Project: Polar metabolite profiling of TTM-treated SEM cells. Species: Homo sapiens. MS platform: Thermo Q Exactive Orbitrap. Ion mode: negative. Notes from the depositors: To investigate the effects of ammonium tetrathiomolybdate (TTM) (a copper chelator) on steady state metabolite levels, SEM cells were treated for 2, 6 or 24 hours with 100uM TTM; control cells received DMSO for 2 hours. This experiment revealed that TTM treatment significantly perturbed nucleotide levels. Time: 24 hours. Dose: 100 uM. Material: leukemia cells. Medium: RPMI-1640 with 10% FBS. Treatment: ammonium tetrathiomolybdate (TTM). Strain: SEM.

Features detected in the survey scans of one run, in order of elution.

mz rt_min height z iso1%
253.009 12.95 2.1e5 - -
414.067 12.97 2.7e5 - -
321.966 12.99 1.9e5 - -
306.046 13.01 5.2e5 - -
180.030 13.01 4.8e5 - -
177.040 13.01 4.3e5 - -
254.030 13.03 8.3e5 1 17
325.041 13.03 4.7e5 - -
322.041 13.03 3.9e5 - -
213.040 13.03 3.9e5 - -
240.870 13.03 2.6e5 - -
243.014 13.05 9.6e5 - -
224.020 13.05 3.5e5 - -
313.997 13.05 2.5e5 - -
85.999 13.05 2.3e5 - -
364.990 13.07 2.3e6 1 17
257.981 13.07 1.1e6 - -
204.051 13.07 5.9e5 - -
396.970 13.07 5.4e5 - -
105.936 13.07 3.3e5 - -
397.041 13.07 2.5e5 - -
209.976 13.07 2.5e5 - -
260.992 13.07 2.1e5 - -
235.009 13.09 3.0e6 - -
232.046 13.09 1.4e6 1 11
183.029 13.09 3.1e5 - -
451.073 13.09 2.9e5 - -
261.024 13.11 2.7e6 1 11
276.036 13.11 1.9e6 1 13
115.040 13.11 7.9e5 - -
225.999 13.11 5.8e5 - -
232.009 13.11 4.8e5 - -
449.057 13.11 3.8e5 - -
402.067 13.11 2.4e5 - -
430.062 13.11 2.0e5 - -
189.040 13.15 6.7e5 - -
236.012 13.15 2.7e5 - -
215.019 13.21 9.9e5 - -
347.062 13.21 7.2e5 - -
158.993 13.21 4.1e5 - -
